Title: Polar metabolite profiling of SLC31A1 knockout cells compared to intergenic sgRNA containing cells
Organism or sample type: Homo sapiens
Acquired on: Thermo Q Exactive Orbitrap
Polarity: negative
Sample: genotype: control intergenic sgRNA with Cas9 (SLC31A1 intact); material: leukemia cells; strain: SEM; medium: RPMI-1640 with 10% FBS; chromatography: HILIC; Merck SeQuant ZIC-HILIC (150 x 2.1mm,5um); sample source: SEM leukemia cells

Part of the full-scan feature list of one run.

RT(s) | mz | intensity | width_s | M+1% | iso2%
367 | 84.332 | 2.6e5 | 20 | - | -
368 | 154.003 | 4.7e5 | 11 | - | -
368 | 138.989 | 2.8e5 | 8 | - | -
368 | 322.980 | 2.7e5 | 6 | - | -
368 | 198.002 | 2.3e5 | 8 | - | -
369 | 87.996 | 7.5e5 | 8 | - | -
369 | 200.986 | 3.3e5 | 28 | - | -
369 | 395.060 | 1.9e5 | 13 | - | -
370 | 627.948 | 2.3e5 | 18 | - | -
371 | 171.139 | 2.1e5 | 12 | - | -
371 | 137.036 | 2.0e5 | 9 | - | -
371 | 198.060 | 1.9e5 | 20 | - | -
372 | 197.977 | 3.1e5 | 25 | - | -
372 | 307.130 | 2.0e5 | 22 | - | -
372 | 261.042 | 1.8e5 | 13 | - | -
374 | 75.009 | 1.0e6 | 8 | - | -
374 | 394.747 | 7.7e5 | 8 | - | -
374 | 395.046 | 3.8e5 | 15 | - | -
374 | 626.954 | 3.5e5 | 47 | - | -
374 | 428.933 | 3.1e5 | 7 | - | -
374 | 147.020 | 2.3e5 | 21 | - | -
374 | 394.877 | 2.3e5 | 16 | - | -
374 | 396.177 | 2.2e5 | 14 | - | -
374 | 381.974 | 2.1e5 | 24 | - | -
374 | 451.089 | 1.9e5 | 13 | - | -
374 | 155.018 | 1.8e5 | 20 | - | -
374 | 775.952 | 1.7e5 | 15 | - | -
375 | 131.035 | 3.0e5 | 18 | - | -
375 | 135.971 | 2.9e5 | 67 | - | -
375 | 395.756 | 1.7e5 | 23 | - | -
376 | 813.926 | 9.2e5 | 72 | - | -
376 | 87.996 | 6.9e5 | 11 | - | -
376 | 108.003 | 3.3e5 | 9 | - | -
376 | 161.009 | 3.1e5 | 33 | - | -
376 | 349.058 | 1.9e5 | 11 | - | -
377 | 321.064 | 2.4e6 | 17 | 17 | -
377 | 255.015 | 2.7e5 | 16 | - | -
377 | 214.120 | 2.2e5 | 17 | - | -
377 | 146.046 | 2.1e5 | 22 | - | -
378 | 154.015 | 2.0e6 | 45 | - | -
378 | 122.991 | 1.1e6 | 16 | - | -
378 | 320.068 | 7.5e5 | 15 | - | -
378 | 606.053 | 3.2e5 | 18 | - | -
379 | 815.925 | 1.8e5 | 9 | - | -
381 | 153.992 | 4.5e5 | 21 | - | -
381 | 395.015 | 4.1e5 | 21 | - | -
381 | 129.056 | 1.9e5 | 35 | - | -
382 | 154.058 | 9.2e5 | 14 | - | -
382 | 197.996 | 3.7e5 | 47 | - | -
382 | 395.022 | 2.6e5 | 10 | - | -
382 | 123.056 | 2.2e5 | 22 | - | -
382 | 305.068 | 2.1e5 | 14 | - | -
382 | 185.987 | 1.8e5 | 16 | - | -
383 | 100.040 | 6.3e5 | 41 | - | -
383 | 88.107 | 2.4e5 | 29 | - | -
383 | 690.031 | 2.3e5 | 29 | - | -
383 | 569.986 | 2.1e5 | 30 | - | -
383 | 290.990 | 1.9e5 | 25 | - | -
384 | 75.009 | 2.1e6 | 9 | - | -
384 | 201.088 | 1.6e6 | 13 | 12 | 23
384 | 98.025 | 1.3e6 | 13 | - | -
384 | 197.990 | 5.6e5 | 11 | - | -
384 | 153.999 | 3.9e5 | 9 | - | -
384 | 139.994 | 2.0e5 | 15 | - | -
385 | 197.994 | 3.0e5 | 16 | - | -
385 | 148.044 | 2.4e5 | 13 | - | -
385 | 154.051 | 1.8e5 | 9 | - | -
385 | 153.067 | 1.8e5 | 10 | - | -
386 | 111.009 | 1.1e6 | 13 | - | -
386 | 432.920 | 1.7e5 | 24 | - | -
386 | 343.967 | 1.7e5 | 29 | - | -
387 | 689.027 | 5.7e5 | 51 | - | -
387 | 142.051 | 1.9e5 | 31 | - | -
387 | 671.015 | 1.7e5 | 16 | - | -
389 | 141.019 | 4.8e5 | 18 | - | -
390 | 460.900 | 1.6e6 | 40 | - | -
391 | 111.009 | 1.8e6 | 5 | - | -
391 | 159.030 | 1.2e6 | 36 | - | -
391 | 87.009 | 3.5e5 | 13 | - | -
391 | 239.140 | 1.6e5 | 9 | - | -
392 | 416.947 | 8.5e5 | 47 | - | -
392 | 153.992 | 4.0e5 | 18 | - | -
392 | 111.020 | 3.0e5 | 36 | - | -
392 | 627.948 | 2.3e5 | 10 | - | -
392 | 395.188 | 1.8e5 | 7 | - | -
393 | 537.009 | 3.9e5 | 31 | - | -
393 | 280.104 | 3.2e5 | 13 | - | -
393 | 197.977 | 2.9e5 | 5 | - | -
393 | 462.895 | 1.7e5 | 13 | - | -
394 | 568.982 | 7.9e5 | 33 | - | -
394 | 428.933 | 2.3e5 | 24 | - | -
394 | 372.958 | 2.3e5 | 26 | - | -
395 | 834.905 | 4.2e5 | 46 | - | -
395 | 166.015 | 1.7e5 | 33 | - | -
397 | 139.051 | 1.4e6 | 14 | 8 | -
397 | 238.036 | 2.4e5 | 52 | - | -
397 | 173.017 | 2.3e5 | 9 | - | -
397 | 293.068 | 2.0e5 | 16 | - | -
398 | 157.062 | 1.1e6 | 13 | - | -
398 | 155.010 | 1.0e6 | 25 | - | -
